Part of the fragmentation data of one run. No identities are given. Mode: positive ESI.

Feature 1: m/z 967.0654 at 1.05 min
m/z 211.0532 8.88 | 226.0112 12.62 | 228.0119 10.75 | 262.1478 12.85 | 296.0998 12.85 | 306.0572 12.15 | 355.9666 12.62 | 601.7628 13.78 | 603.9347 10.28 | 613.4341 13.32 | 639.1015 9.34 | 646.7880 15.42 | 657.9526 9.58 | 689.0370 9.81 | 831.0825 11.91 | 834.1454 11.45 | 909.6578 10.75 | 922.0063 100.00 | 922.1890 10.75 | 923.0206 18.92 | 923.3303 13.32 | 927.1274 11.68

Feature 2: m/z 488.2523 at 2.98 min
m/z 101.0698 16.39 | 143.1150 100.00 | 144.1205 15.92 | 156.0833 18.05 | 165.0905 19.96 | 171.0787 24.23 | 171.1105 20.90 | 173.0887 17.10 | 173.1268 18.53 | 187.1058 56.30 | 244.1237 16.87 | 286.1419 24.46 | 312.8236 19.01 | 335.1725 16.63 | 365.6708 17.10 | 369.8478 15.92 | 377.7310 16.39 | 395.1227 18.29 | 450.6961 20.42 | 453.2359 19.48 | 455.2389 34.67 | 479.7360 16.63

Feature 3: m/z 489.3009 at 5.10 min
m/z 109.0285 14.42 | 170.1059 9.74 | 199.0199 11.05 | 211.1369 10.86 | 235.9195 9.55 | 267.2219 13.10 | 284.7015 14.78 | 285.0672 9.55 | 291.1200 11.80 | 303.8945 9.92 | 309.1181 15.17 | 320.2465 10.11 | 396.2808 12.73 | 413.2654 37.08 | 414.2677 15.73 | 415.3080 10.30 | 431.9138 11.42 | 452.3261 10.67 | 470.2819 38.00 | 471.2846 43.43 | 484.2130 10.67 | 489.2992 100.00

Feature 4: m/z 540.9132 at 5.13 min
m/z 80.0559 9.17 | 124.0826 9.17 | 152.9994 12.36 | 166.0598 10.69 | 184.0892 9.17 | 202.9492 17.22 | 210.0662 40.70 | 341.1120 9.86 | 352.0677 10.97 | 352.9477 65.43 | 353.9502 17.50 | 354.9445 59.57 | 355.9426 25.15 | 379.0352 100.00 | 379.1112 13.61 | 380.0341 17.92 | 381.0323 72.51 | 382.0355 17.50 | 442.9379 15.83 | 467.9232 11.11 | 538.9165 31.81 | 540.9180 43.48

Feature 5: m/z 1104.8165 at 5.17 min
m/z 267.1505 13.43 | 311.1872 13.67 | 333.1773 14.87 | 482.9547 14.87 | 484.9265 17.75 | 500.9554 15.11 | 538.9175 17.98 | 540.9202 59.72 | 541.9138 19.67 | 542.9120 65.97 | 543.9138 28.30 | 560.8998 43.16 | 561.9031 37.40 | 562.8951 100.00 | 563.9006 18.47 | 564.8984 53.96 | 565.8862 47.00 | 569.2271 17.26 | 569.2650 13.90 | 580.9297 15.11 | 797.9308 13.43 | 1001.5972 14.15

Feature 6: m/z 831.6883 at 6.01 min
m/z 105.0717 14.90 | 107.0904 16.75 | 138.0270 13.54 | 149.1003 12.84 | 169.1481 13.76 | 184.0720 100.00 | 185.0762 24.32 | 199.1716 14.22 | 371.4447 10.78 | 382.9530 10.78 | 437.1954 21.56 | 438.1957 12.38 | 455.1254 12.16 | 470.2959 11.24 | 476.8625 12.38 | 477.0579 11.47 | 497.1546 11.01 | 544.0816 11.01 | 642.9675 11.01 | 670.7777 11.69 | 719.8954 11.47 | 721.3735 11.01

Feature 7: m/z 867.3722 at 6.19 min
m/z 104.1040 3.61 | 184.0867 3.91 | 204.0801 4.99 | 209.1144 3.61 | 284.8796 3.79 | 295.1773 3.42 | 312.2930 3.61 | 392.9998 3.67 | 395.8857 3.42 | 437.1997 10.16 | 440.2620 3.91 | 453.1674 100.00 | 453.2276 4.39 | 454.1714 27.64 | 455.0194 4.39 | 455.1648 12.26 | 456.1753 4.81 | 472.4019 3.49 | 499.1644 3.67 | 603.5153 4.45 | 604.5381 5.83 | 609.5760 3.73

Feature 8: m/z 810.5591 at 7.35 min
m/z 89.0582 12.46 | 134.0874 10.24 | 163.1193 12.29 | 184.0720 100.00 | 184.0984 15.19 | 185.0732 17.24 | 204.0882 10.58 | 229.2471 10.41 | 341.3033 14.50 | 341.3798 11.09 | 342.3065 13.65 | 377.2206 11.77 | 392.3964 10.41 | 396.2094 10.58 | 400.2237 10.58 | 459.3411 10.92 | 482.3313 13.13 | 517.1901 10.75 | 526.2704 19.97 | 526.3439 10.24 | 551.5479 12.46 | 713.3170 10.41

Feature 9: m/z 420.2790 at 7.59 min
m/z 85.9593 42.86 | 86.0958 36.75 | 101.0679 42.18 | 103.0399 37.43 | 110.0669 44.23 | 121.1021 45.59 | 141.0137 41.50 | 145.1006 59.21 | 161.0922 42.86 | 165.1672 58.53 | 209.1230 42.86 | 253.1633 44.23 | 293.1250 42.18 | 317.2092 40.16 | 322.7348 49.00 | 328.3081 40.16 | 337.1370 36.06 | 349.1481 37.43 | 364.3152 46.27 | 373.2707 44.23 | 379.2588 36.75 | 420.2765 100.00

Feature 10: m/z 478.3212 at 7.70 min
m/z 110.1044 11.65 | 112.0907 11.65 | 137.0455 14.06 | 140.0763 20.00 | 140.1180 12.96 | 177.1173 11.43 | 186.0988 10.99 | 220.0240 12.74 | 220.0771 14.28 | 223.1339 17.80 | 226.8370 11.43 | 245.3054 11.87 | 298.2693 10.99 | 311.8120 11.21 | 333.3300 11.65 | 341.3033 12.08 | 343.2524 11.65 | 385.1462 11.21 | 398.1235 12.08 | 399.2865 13.40 | 445.2478 11.43 | 478.3253 100.00

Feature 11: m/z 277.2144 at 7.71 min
m/z 91.0530 7.25 | 93.0307 6.95 | 93.0671 8.33 | 115.9623 8.03 | 117.0674 8.80 | 121.0310 24.84 | 121.0977 8.49 | 122.0423 7.56 | 122.9951 6.63 | 131.0869 10.96 | 139.0752 6.17 | 149.0220 100.00 | 150.0289 16.66 | 150.0727 9.88 | 163.1424 7.56 | 167.0322 8.33 | 168.0408 6.79 | 174.0959 9.26 | 174.9336 6.63 | 215.1391 6.95 | 219.0874 9.72 | 237.1764 10.49

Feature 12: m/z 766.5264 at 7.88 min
m/z 164.9141 14.51 | 184.0721 100.00 | 185.0809 15.45 | 350.2606 19.91 | 384.4165 14.51 | 467.3721 14.99 | 471.3260 15.22 | 483.5307 20.84 | 489.4101 15.69 | 507.4070 34.42 | 508.4095 16.39 | 589.4802 20.84 | 608.3831 15.69 | 609.5114 18.26 | 623.4866 22.72 | 624.5167 18.03 | 625.5043 26.71 | 626.5401 17.80 | 627.5374 25.29 | 628.5342 22.72 | 630.3987 23.89 | 766.5281 17.80

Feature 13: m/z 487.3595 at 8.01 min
m/z 118.0911 6.93 | 121.0647 7.69 | 122.0663 6.05 | 129.0125 7.69 | 142.9391 6.43 | 143.0793 6.93 | 203.1787 8.58 | 214.0933 7.69 | 246.1401 7.82 | 291.2285 6.93 | 307.1919 6.18 | 321.0687 7.57 | 325.2030 6.43 | 327.2387 6.30 | 328.1743 6.05 | 361.2667 8.20 | 367.1924 7.31 | 367.3182 6.56 | 407.1693 8.33 | 442.3703 7.19 | 456.2196 6.68 | 487.3603 100.00

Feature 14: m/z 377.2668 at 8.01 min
m/z 91.0510 42.85 | 107.0882 59.81 | 123.1140 50.88 | 145.1036 67.87 | 150.0774 51.81 | 182.0880 100.00 | 183.0845 54.44 | 184.0756 70.56 | 185.0965 43.75 | 200.1066 54.44 | 222.2051 54.44 | 229.1298 41.97 | 248.1307 50.00 | 269.1262 58.06 | 293.2300 58.06 | 295.1632 53.56 | 315.2645 43.75 | 319.2228 60.69 | 331.2821 52.69 | 333.2859 55.37 | 334.3138 46.44 | 375.3584 48.22

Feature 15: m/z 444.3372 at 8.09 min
m/z 97.1005 13.13 | 107.0902 16.16 | 123.0853 16.41 | 142.9414 14.40 | 146.1030 16.41 | 149.0418 17.17 | 157.1179 14.90 | 180.1431 14.14 | 184.0708 17.17 | 217.1611 12.37 | 259.1086 15.65 | 265.1009 13.13 | 265.2109 13.63 | 288.2812 14.90 | 302.1193 16.91 | 321.2397 12.63 | 331.1663 14.65 | 337.1765 12.63 | 352.2931 17.17 | 399.2382 15.65 | 424.0918 12.37 | 444.3391 100.00

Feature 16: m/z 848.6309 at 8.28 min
m/z 85.1006 12.66 | 89.0611 15.91 | 133.0885 12.99 | 134.0897 10.88 | 178.1184 12.18 | 184.0720 100.00 | 197.2299 14.77 | 204.0844 14.45 | 204.1195 12.66 | 205.0976 13.31 | 221.1385 15.10 | 264.2678 10.71 | 282.2801 27.27 | 287.2864 12.18 | 353.2451 10.39 | 634.6014 10.71 | 666.6348 27.44 | 684.6505 16.55 | 827.6702 12.18 | 845.6920 13.31 | 846.7131 10.88 | 848.6341 24.67

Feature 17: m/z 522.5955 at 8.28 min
m/z 111.0428 10.80 | 116.9898 8.18 | 124.0863 8.33 | 140.0651 8.33 | 174.9911 11.73 | 184.0735 12.81 | 203.0162 8.33 | 251.1521 10.49 | 253.1564 8.95 | 265.1818 8.80 | 270.3120 8.64 | 274.0892 8.49 | 279.1674 8.18 | 281.1371 8.95 | 283.2709 9.41 | 292.1247 9.11 | 356.1953 8.33 | 380.2148 10.49 | 383.3514 12.50 | 423.2080 12.50 | 502.3307 8.80 | 522.5963 100.00

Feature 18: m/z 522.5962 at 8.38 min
m/z 98.9823 8.90 | 108.0077 9.88 | 111.0743 8.62 | 155.1409 8.07 | 165.1109 7.79 | 184.0716 8.76 | 194.1178 9.04 | 195.1384 8.20 | 198.0481 9.04 | 217.0734 7.79 | 241.2159 8.07 | 247.1737 9.74 | 251.1870 8.20 | 268.2987 8.34 | 276.9932 8.07 | 284.2993 9.04 | 302.2924 8.76 | 351.2532 7.79 | 377.2635 9.18 | 383.3516 24.19 | 429.3441 8.76 | 522.5968 100.00

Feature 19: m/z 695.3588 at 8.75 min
m/z 115.0606 13.00 | 184.0728 15.41 | 204.0714 12.40 | 223.2138 12.20 | 227.2622 17.00 | 311.2924 14.00 | 357.2831 12.40 | 367.2231 14.40 | 391.2989 13.00 | 394.0838 13.00 | 399.2464 13.79 | 412.3077 12.40 | 449.1483 12.81 | 525.1863 12.00 | 526.1879 14.00 | 526.2213 13.40 | 581.2465 100.00 | 582.2446 13.00 | 637.0027 14.40 | 637.3065 85.99 | 638.3088 31.40 | 659.2854 35.21

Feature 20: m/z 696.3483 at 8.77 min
m/z 147.1162 3.05 | 149.1315 3.68 | 184.0726 7.07 | 239.0476 5.41 | 337.0217 5.22 | 393.0851 8.12 | 394.0899 3.81 | 395.0925 4.20 | 449.1411 2.48 | 525.1812 16.28 | 526.1857 3.71 | 552.5355 2.39 | 553.5214 2.60 | 581.2427 44.73 | 582.2435 16.80 | 583.2527 4.68 | 637.3038 49.15 | 638.3083 13.05 | 639.3099 2.45 | 659.2867 100.00 | 659.4031 2.45 | 660.2859 12.20

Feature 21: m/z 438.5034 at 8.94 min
m/z 121.0675 15.17 | 136.1207 14.98 | 140.1178 14.05 | 150.1334 11.43 | 158.9998 11.99 | 165.1312 13.49 | 170.9962 12.36 | 187.1548 11.05 | 195.1205 12.17 | 201.1681 11.05 | 217.1231 11.43 | 227.1032 11.24 | 241.9819 11.24 | 242.2108 12.36 | 269.0153 12.36 | 271.2402 11.99 | 316.0803 14.23 | 326.3102 18.16 | 348.2640 11.24 | 349.3295 16.30 | 393.9731 11.05 | 438.5026 100.00

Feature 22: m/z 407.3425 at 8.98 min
m/z 81.0680 6.53 | 95.8841 5.10 | 100.0809 5.19 | 104.0349 5.81 | 105.0736 6.26 | 119.0814 5.19 | 149.1316 5.28 | 182.0819 9.75 | 183.0845 4.83 | 184.0739 12.61 | 187.0896 4.83 | 195.0950 6.35 | 207.1297 5.46 | 209.0997 5.01 | 238.1414 5.01 | 243.0748 4.83 | 264.3119 5.37 | 310.0660 4.83 | 322.2382 7.42 | 334.0740 7.42 | 404.3904 9.75 | 407.3413 100.00

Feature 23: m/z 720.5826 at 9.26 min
m/z 94.8630 3.64 | 115.0693 3.99 | 126.0562 3.54 | 151.1755 3.79 | 153.1322 3.59 | 164.1545 3.34 | 184.0719 100.00 | 185.0756 12.07 | 186.0776 3.74 | 260.7692 3.44 | 308.2919 3.79 | 313.2790 4.04 | 325.2895 4.14 | 339.2886 3.29 | 362.2994 3.34 | 551.5089 4.34 | 577.5216 13.42 | 578.5186 8.98 | 579.5292 5.14 | 580.5419 4.34 | 666.4821 3.29 | 720.5878 6.53

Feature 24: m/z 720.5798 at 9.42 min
m/z 86.0960 6.84 | 97.1005 3.64 | 114.0266 3.05 | 177.1144 2.94 | 184.0730 100.00 | 185.0754 11.63 | 241.1015 3.20 | 241.1262 3.10 | 282.2782 3.00 | 308.3009 4.14 | 319.1233 3.30 | 327.2890 3.05 | 339.2910 3.05 | 409.0969 3.20 | 482.5303 3.00 | 577.5167 17.63 | 578.5261 5.44 | 579.5302 4.59 | 580.5334 6.39 | 605.5574 4.94 | 606.5779 3.30 | 720.5793 3.55

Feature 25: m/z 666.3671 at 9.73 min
m/z 149.1293 7.93 | 213.1608 8.47 | 223.0496 10.18 | 233.1069 8.15 | 253.2690 13.18 | 264.2671 46.09 | 279.1161 12.87 | 282.2854 7.93 | 286.3112 13.18 | 335.1760 32.37 | 433.1544 11.15 | 509.1825 22.72 | 510.1829 11.47 | 523.4648 17.36 | 524.4761 13.61 | 551.3362 10.72 | 565.2452 31.52 | 566.2467 8.90 | 621.3079 100.00 | 622.3113 42.24 | 646.3384 11.68 | 664.4654 12.76

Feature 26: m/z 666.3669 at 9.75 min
m/z 224.0540 10.88 | 231.1714 11.57 | 252.2641 13.94 | 264.2680 43.99 | 279.1145 30.74 | 282.2809 17.80 | 297.2775 10.43 | 335.1727 13.61 | 336.1824 11.68 | 434.1527 9.86 | 453.1167 14.40 | 509.1819 48.29 | 510.1839 15.65 | 511.1931 9.41 | 565.2439 40.82 | 566.2471 24.83 | 621.3109 100.00 | 622.3136 26.20 | 623.3166 19.27 | 630.6135 9.86 | 645.3275 11.68 | 666.3674 12.13

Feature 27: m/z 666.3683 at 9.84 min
m/z 223.0516 8.14 | 252.2690 4.03 | 264.2678 11.49 | 265.2697 5.49 | 271.2058 9.80 | 279.1154 17.26 | 280.1200 11.26 | 335.1762 8.17 | 336.1857 5.22 | 433.1557 8.44 | 453.1239 7.63 | 454.1270 6.07 | 509.1872 29.27 | 510.1902 16.31 | 511.1893 4.27 | 523.4660 6.24 | 565.2488 26.83 | 621.3099 100.00 | 622.3148 32.89 | 623.3148 8.68 | 624.3311 4.51 | 630.6183 4.48

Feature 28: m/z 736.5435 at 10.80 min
m/z 141.1532 12.48 | 164.0046 9.52 | 184.0738 100.00 | 185.0811 13.62 | 207.1246 14.45 | 233.1652 9.85 | 282.2759 11.82 | 286.3079 10.35 | 473.9120 11.33 | 495.2590 19.54 | 551.3235 18.23 | 551.4240 9.52 | 552.3397 11.00 | 598.5303 9.69 | 607.3921 40.72 | 663.4394 13.46 | 663.4857 16.92 | 664.4523 15.27 | 717.6882 10.18 | 732.5682 14.78 | 733.5640 10.18 | 734.5956 14.94

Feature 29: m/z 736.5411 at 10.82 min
m/z 85.0641 9.36 | 86.0976 7.49 | 125.0717 8.83 | 157.1108 8.15 | 183.9655 7.62 | 184.0741 100.00 | 185.0777 24.87 | 237.2163 9.63 | 254.2874 8.02 | 283.3117 7.62 | 394.3387 12.43 | 420.3391 7.75 | 522.5965 8.15 | 551.3293 20.32 | 593.5403 12.16 | 607.3931 31.27 | 663.4451 13.64 | 664.4580 14.17 | 733.5173 8.29 | 733.6561 8.56 | 734.5137 10.83 | 734.7453 7.75

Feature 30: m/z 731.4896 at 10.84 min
m/z 131.0664 4.83 | 146.0935 5.82 | 184.0716 69.14 | 225.1456 5.29 | 289.2545 4.83 | 295.2830 5.76 | 337.2709 7.87 | 338.2896 4.96 | 551.3397 6.16 | 576.5418 4.43 | 591.5322 6.62 | 592.5486 6.49 | 607.3970 8.21 | 663.4617 4.90 | 664.4678 5.76 | 685.4360 10.39 | 686.1811 4.96 | 686.4401 100.00 | 687.4420 78.37 | 688.4417 25.95 | 689.4417 7.94 | 729.6919 5.29

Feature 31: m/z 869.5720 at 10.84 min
m/z 105.0696 2.95 | 115.1076 2.87 | 124.0843 2.87 | 149.0714 6.47 | 150.0642 3.84 | 162.0701 2.75 | 165.1129 11.57 | 166.0915 3.84 | 184.0742 4.09 | 203.1272 4.25 | 204.1472 6.59 | 206.0935 3.52 | 206.1288 4.73 | 207.1246 100.00 | 208.1086 9.02 | 208.1226 8.82 | 209.1057 10.68 | 210.1328 5.02 | 210.1552 3.32 | 489.7009 2.75 | 663.4407 2.91 | 852.7000 2.83

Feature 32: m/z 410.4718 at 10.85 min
m/z 81.0730 11.96 | 97.0987 13.92 | 100.0790 13.48 | 101.0918 13.48 | 107.0842 13.92 | 109.1013 12.83 | 115.0714 15.22 | 121.1042 13.92 | 122.0972 12.18 | 123.1210 12.18 | 129.0713 14.56 | 133.1019 15.65 | 163.1567 15.22 | 179.1761 12.61 | 184.0728 13.26 | 214.2477 21.52 | 242.2884 15.00 | 284.1988 12.18 | 308.1580 13.48 | 318.1762 14.34 | 408.3301 18.91 | 410.4733 100.00

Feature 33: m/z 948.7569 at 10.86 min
m/z 133.0825 8.02 | 139.8593 7.90 | 166.0977 15.19 | 280.7710 8.51 | 285.1306 16.16 | 286.1303 9.96 | 286.3122 12.27 | 288.1978 13.73 | 289.1837 8.62 | 290.1630 8.26 | 346.6748 8.02 | 495.2701 9.11 | 551.3315 16.04 | 607.3883 46.29 | 608.3934 16.65 | 663.4506 100.00 | 664.1730 8.75 | 664.4561 60.89 | 665.4626 21.14 | 666.4544 8.26 | 685.4354 8.62 | 945.7784 8.02

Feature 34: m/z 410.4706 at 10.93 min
m/z 93.0671 10.39 | 133.1042 11.27 | 135.1139 10.03 | 137.0967 12.85 | 150.1409 15.67 | 151.1436 10.39 | 153.1592 10.03 | 180.1833 9.51 | 213.1609 8.98 | 214.2523 18.66 | 221.1074 10.57 | 228.2283 10.57 | 242.2847 14.44 | 265.1142 8.80 | 266.2904 13.02 | 272.1743 9.51 | 307.2619 9.33 | 319.2622 9.86 | 363.2496 9.33 | 391.3424 10.74 | 408.4503 10.21 | 410.4737 100.00

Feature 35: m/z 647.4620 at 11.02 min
m/z 59.9132 4.94 | 121.0847 5.56 | 124.0847 5.02 | 147.1264 6.11 | 189.1669 8.23 | 222.2236 5.72 | 225.1848 5.17 | 247.1711 5.72 | 252.2656 8.94 | 264.2687 100.00 | 265.2733 8.78 | 282.2786 27.34 | 283.2809 5.17 | 301.2191 5.88 | 347.1767 10.66 | 368.3856 8.62 | 381.4225 5.17 | 442.2997 5.25 | 519.3279 5.72 | 632.6385 13.40 | 645.5264 5.96 | 647.4585 26.73

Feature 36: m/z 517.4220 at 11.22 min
m/z 97.0637 35.89 | 110.0629 34.72 | 111.0977 32.93 | 121.1001 41.77 | 124.0879 33.52 | 164.1116 37.06 | 165.0935 42.94 | 166.1142 36.47 | 193.9467 32.93 | 239.1218 37.06 | 247.0932 35.30 | 270.3075 36.47 | 279.1519 40.58 | 349.3122 33.52 | 461.4073 37.65 | 473.4178 38.23 | 476.3732 32.93 | 515.3600 55.27 | 515.4468 100.00 | 515.4954 50.59 | 515.5295 52.93 | 517.4251 97.07

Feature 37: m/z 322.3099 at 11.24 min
m/z 90.9128 7.96 | 97.0508 9.50 | 99.0477 7.70 | 99.0992 7.06 | 109.0620 8.86 | 109.1014 7.57 | 110.0614 8.47 | 124.0795 9.50 | 136.1187 6.81 | 173.1374 10.66 | 180.1355 8.34 | 189.1649 16.69 | 208.1718 6.55 | 209.0800 7.32 | 237.1184 7.57 | 238.1173 7.57 | 250.2148 8.47 | 253.1729 9.11 | 265.1242 6.68 | 308.0816 7.19 | 320.2984 10.27 | 322.3100 100.00

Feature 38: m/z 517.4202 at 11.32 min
m/z 97.0994 21.85 | 124.0843 37.55 | 173.0926 20.00 | 179.1786 34.77 | 231.1715 20.31 | 261.1703 20.92 | 332.3178 20.31 | 366.3688 20.92 | 456.8015 23.39 | 464.5122 23.69 | 465.9558 20.31 | 471.4112 21.85 | 510.5580 70.46 | 511.5647 100.00 | 511.7125 22.16 | 512.5711 49.22 | 514.4340 24.30 | 514.5338 56.01 | 515.3526 22.77 | 515.4310 39.09 | 515.4788 24.93 | 517.4130 51.71

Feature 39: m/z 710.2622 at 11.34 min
m/z 82.9451 9.69 | 137.1315 9.55 | 221.1397 8.96 | 228.1350 10.13 | 249.2216 9.55 | 305.2474 9.25 | 349.2367 11.16 | 383.2755 9.55 | 608.3931 10.42 | 663.4435 16.30 | 664.4484 17.47 | 667.2355 100.00 | 668.2426 64.31 | 669.2375 64.31 | 670.2391 15.42 | 671.2277 9.69 | 685.2308 9.99 | 706.5677 9.99 | 707.6038 9.11 | 708.2634 71.97 | 708.6411 19.82 | 710.2638 50.98

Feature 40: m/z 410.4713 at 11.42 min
m/z 97.0633 11.25 | 97.1006 11.43 | 109.0991 11.07 | 118.0867 10.72 | 121.0964 11.07 | 123.1162 13.54 | 139.1501 11.25 | 140.0120 10.55 | 143.0817 13.54 | 152.0834 19.68 | 186.2206 11.25 | 197.1064 14.59 | 198.0816 10.72 | 242.2817 24.43 | 247.2048 12.30 | 264.2679 17.93 | 270.3080 11.60 | 278.9749 12.13 | 281.3039 12.48 | 350.2483 12.13 | 373.2854 11.95 | 410.4725 100.00

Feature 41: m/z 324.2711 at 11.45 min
m/z 94.0650 11.30 | 99.0135 10.96 | 107.0481 10.12 | 112.0191 18.55 | 126.0405 9.11 | 128.0570 11.80 | 150.0288 9.28 | 157.0857 7.25 | 168.0923 10.46 | 177.1648 7.25 | 187.1061 9.44 | 187.1441 20.57 | 222.0957 9.11 | 228.0871 11.47 | 232.0307 8.43 | 238.1384 8.26 | 271.1062 8.60 | 282.3185 8.26 | 322.2169 11.30 | 322.2903 11.63 | 322.3131 8.09 | 324.2711 100.00

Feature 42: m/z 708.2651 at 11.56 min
m/z 102.0757 11.07 | 132.1036 9.80 | 184.0693 27.88 | 286.3088 14.84 | 371.2267 9.66 | 521.4633 13.59 | 564.6369 10.93 | 565.5479 12.74 | 606.5697 10.93 | 607.3895 10.93 | 663.4894 10.36 | 667.2375 100.00 | 668.2476 16.25 | 669.2369 31.64 | 670.2425 12.04 | 671.5198 12.46 | 704.6662 11.07 | 705.5979 12.74 | 706.4790 20.73 | 706.5001 11.77 | 706.5150 13.72 | 708.2604 35.86

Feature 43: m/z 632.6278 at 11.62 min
m/z 99.0832 14.66 | 117.0888 14.84 | 121.1019 12.03 | 177.1171 12.41 | 193.1082 12.22 | 203.1523 12.96 | 207.1440 12.60 | 233.1554 12.22 | 250.2527 32.89 | 254.2744 12.03 | 264.2671 100.00 | 282.2802 17.48 | 286.3083 12.03 | 317.2088 18.80 | 339.2935 12.22 | 352.2523 12.03 | 451.2488 13.90 | 493.4645 12.03 | 629.4863 14.10 | 630.5010 27.64 | 630.5597 14.48 | 630.5956 17.48

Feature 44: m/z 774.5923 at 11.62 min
m/z 119.0826 10.17 | 155.0889 6.91 | 162.9950 7.30 | 184.0722 100.00 | 185.0723 13.95 | 209.0969 7.17 | 237.1088 6.91 | 310.3076 6.91 | 336.3123 7.04 | 362.3180 7.30 | 410.4209 7.95 | 410.4693 8.08 | 421.2804 6.91 | 482.5205 9.00 | 492.5641 7.56 | 631.5613 10.04 | 633.5776 9.26 | 758.7585 7.30 | 770.6057 7.69 | 772.5754 9.26 | 772.8629 7.56 | 774.5925 7.82

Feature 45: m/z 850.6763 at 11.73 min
m/z 184.0711 20.06 | 285.0055 4.93 | 318.1552 5.54 | 355.0753 26.29 | 360.0442 5.01 | 371.0982 8.88 | 374.1045 5.54 | 415.0291 5.54 | 420.4082 5.45 | 429.0876 8.53 | 429.3733 5.19 | 446.3475 5.72 | 466.5273 5.10 | 482.5450 5.54 | 489.3582 4.93 | 494.5659 6.95 | 536.5756 5.28 | 577.5221 8.00 | 794.5965 8.00 | 847.7271 4.93 | 848.6074 4.84 | 850.6735 100.00

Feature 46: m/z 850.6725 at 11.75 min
m/z 120.9685 4.99 | 148.0678 6.18 | 164.0117 4.59 | 167.0475 4.83 | 167.1785 5.62 | 184.0698 6.73 | 223.0606 7.68 | 281.0549 6.41 | 282.0501 4.99 | 297.0836 7.20 | 299.0606 6.49 | 342.0251 5.15 | 355.0696 14.01 | 357.0740 6.41 | 372.1019 6.73 | 374.1050 7.36 | 431.1085 6.65 | 445.1172 4.91 | 577.5375 6.65 | 684.6141 5.07 | 839.5737 4.67 | 850.6718 100.00

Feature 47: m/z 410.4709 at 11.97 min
m/z 83.0809 8.88 | 85.0988 9.80 | 95.0818 10.26 | 101.0688 9.80 | 118.0845 10.57 | 147.1138 9.34 | 156.1377 9.65 | 161.1273 9.03 | 184.0701 14.39 | 186.2232 9.19 | 241.1507 8.73 | 263.2011 8.88 | 266.1894 11.64 | 310.1953 8.73 | 320.2285 8.73 | 321.2859 8.73 | 346.3486 9.19 | 359.3611 10.11 | 368.3902 18.99 | 369.3847 10.57 | 408.4577 9.19 | 410.4724 100.00

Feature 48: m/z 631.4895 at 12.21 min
m/z 97.1007 14.75 | 107.0904 15.36 | 109.0972 14.55 | 124.0893 14.55 | 171.0927 15.95 | 183.1386 16.77 | 221.1992 17.77 | 239.2397 15.36 | 250.2492 15.36 | 264.2677 24.24 | 265.2753 18.18 | 313.2792 15.15 | 319.2214 26.27 | 474.3185 23.63 | 531.3717 14.55 | 569.6119 14.55 | 583.4676 17.18 | 586.4423 17.37 | 628.5659 14.34 | 629.5044 36.57 | 629.5459 15.95 | 631.4933 100.00

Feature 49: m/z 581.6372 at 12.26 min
m/z 120.9883 14.32 | 141.1340 13.11 | 149.1294 11.09 | 254.2827 51.03 | 255.2862 11.09 | 268.3012 15.72 | 282.3122 31.67 | 283.3185 22.18 | 287.3173 13.51 | 301.1428 12.30 | 438.2540 11.49 | 440.3956 11.29 | 472.4150 12.30 | 492.5510 23.99 | 493.5618 14.51 | 494.5404 11.49 | 536.5760 100.00 | 537.5813 61.28 | 538.5896 14.92 | 546.5466 13.71 | 579.3588 14.51 | 579.4966 11.69

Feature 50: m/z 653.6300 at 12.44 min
m/z 101.0719 6.90 | 191.1825 6.12 | 238.2492 5.19 | 252.2684 25.78 | 253.2760 5.59 | 254.2730 5.33 | 264.2675 100.00 | 265.2737 30.25 | 282.2787 18.68 | 283.2773 6.25 | 284.2964 5.92 | 286.3049 9.20 | 292.2967 6.64 | 370.3715 5.72 | 536.5728 10.65 | 604.5976 5.19 | 605.6061 7.43 | 616.6058 6.77 | 617.6008 5.33 | 633.6368 6.57 | 634.6177 8.61 | 634.6315 6.18

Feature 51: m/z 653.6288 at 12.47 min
m/z 79.0506 4.77 | 107.0842 6.64 | 109.1013 4.91 | 122.1060 5.60 | 147.0417 4.98 | 181.0542 4.57 | 246.2402 6.23 | 247.2081 4.63 | 252.2686 23.38 | 264.2680 100.00 | 265.2710 32.37 | 278.2792 4.63 | 282.2800 34.79 | 283.2843 5.33 | 331.1217 4.63 | 536.5765 9.34 | 537.5878 6.92 | 604.6176 5.05 | 632.6249 7.60 | 634.6120 4.70 | 637.6279 5.74 | 650.5716 6.64

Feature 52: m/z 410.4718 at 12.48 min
m/z 83.0808 12.52 | 114.0901 13.12 | 123.0807 10.74 | 146.0956 9.54 | 148.1256 14.71 | 149.0901 10.53 | 151.1139 10.93 | 184.0726 11.13 | 186.2230 12.72 | 193.1547 11.53 | 207.0978 13.32 | 214.1424 10.93 | 214.2530 9.74 | 218.1932 10.93 | 228.2269 12.32 | 242.2847 10.53 | 251.2431 10.14 | 264.2887 10.14 | 305.0941 9.74 | 349.2992 10.14 | 359.3230 9.74 | 410.4699 100.00

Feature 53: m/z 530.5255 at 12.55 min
m/z 115.0990 51.49 | 130.1553 41.06 | 132.0993 37.32 | 146.0959 47.78 | 160.1122 41.79 | 180.0872 46.26 | 188.1462 44.77 | 268.2962 42.55 | 282.0914 46.26 | 283.2697 37.32 | 284.2859 38.08 | 287.3002 39.57 | 332.2817 44.77 | 373.2127 41.79 | 389.2687 38.08 | 426.1661 37.32 | 432.3354 37.32 | 440.3910 41.06 | 467.3817 38.08 | 487.4731 36.56 | 527.3839 41.06 | 528.5476 100.00

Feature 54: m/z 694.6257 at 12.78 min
m/z 86.0940 17.30 | 97.1047 19.54 | 101.0819 20.06 | 109.1000 19.04 | 149.1392 16.30 | 185.0725 19.04 | 188.1246 20.06 | 190.1065 16.80 | 197.1961 19.04 | 224.9967 18.04 | 252.2772 23.80 | 259.2888 17.30 | 282.2822 17.54 | 283.2950 18.80 | 454.5068 26.32 | 482.5391 19.30 | 563.5321 23.80 | 568.5594 17.04 | 680.9664 20.06 | 690.7820 58.40 | 692.6261 25.56 | 694.6254 100.00

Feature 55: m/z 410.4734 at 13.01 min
m/z 94.0711 10.39 | 101.0667 21.33 | 105.0678 11.83 | 119.0830 11.47 | 123.0835 9.68 | 152.0594 11.83 | 152.0766 12.01 | 159.1107 9.68 | 177.0595 11.11 | 182.1852 9.32 | 184.0709 9.32 | 210.1308 10.93 | 213.1175 10.75 | 214.2600 10.22 | 235.1973 10.39 | 242.2887 9.50 | 256.2952 9.32 | 264.2708 13.44 | 312.1871 11.47 | 335.2752 12.37 | 368.7038 10.57 | 410.4712 100.00

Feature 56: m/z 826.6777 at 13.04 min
m/z 164.0099 15.53 | 184.0727 100.00 | 264.2717 81.05 | 265.2682 21.17 | 282.2770 22.78 | 319.1764 23.79 | 520.4924 14.92 | 560.4962 17.33 | 616.6074 15.12 | 628.6071 40.92 | 629.6132 17.14 | 630.6116 13.71 | 631.6287 22.99 | 643.5646 18.96 | 646.6111 14.72 | 646.6949 13.71 | 647.6124 27.03 | 648.6317 17.74 | 766.5702 15.72 | 767.6945 16.93 | 808.6762 24.19 | 809.6761 23.58

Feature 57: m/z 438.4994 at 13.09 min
m/z 101.0672 17.36 | 109.1011 10.85 | 116.0434 10.35 | 124.0841 10.02 | 140.1413 9.52 | 144.1703 9.85 | 149.0805 10.02 | 149.1291 9.35 | 166.0955 11.19 | 194.1259 8.85 | 214.2465 11.19 | 241.0828 10.69 | 243.2905 10.69 | 245.0870 8.85 | 270.3194 10.52 | 284.2922 10.02 | 286.1621 9.01 | 287.1213 9.52 | 312.3221 18.86 | 435.9714 9.01 | 436.4945 12.35 | 438.5021 100.00

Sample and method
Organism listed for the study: Pseudomonas aeruginosa group
Mass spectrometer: maXis
Setting: pH 5.5
Material: sputum culture in artificial CF medium
Project: WinCF pH Experiments
Keywords: cystic fibrosis
Accession: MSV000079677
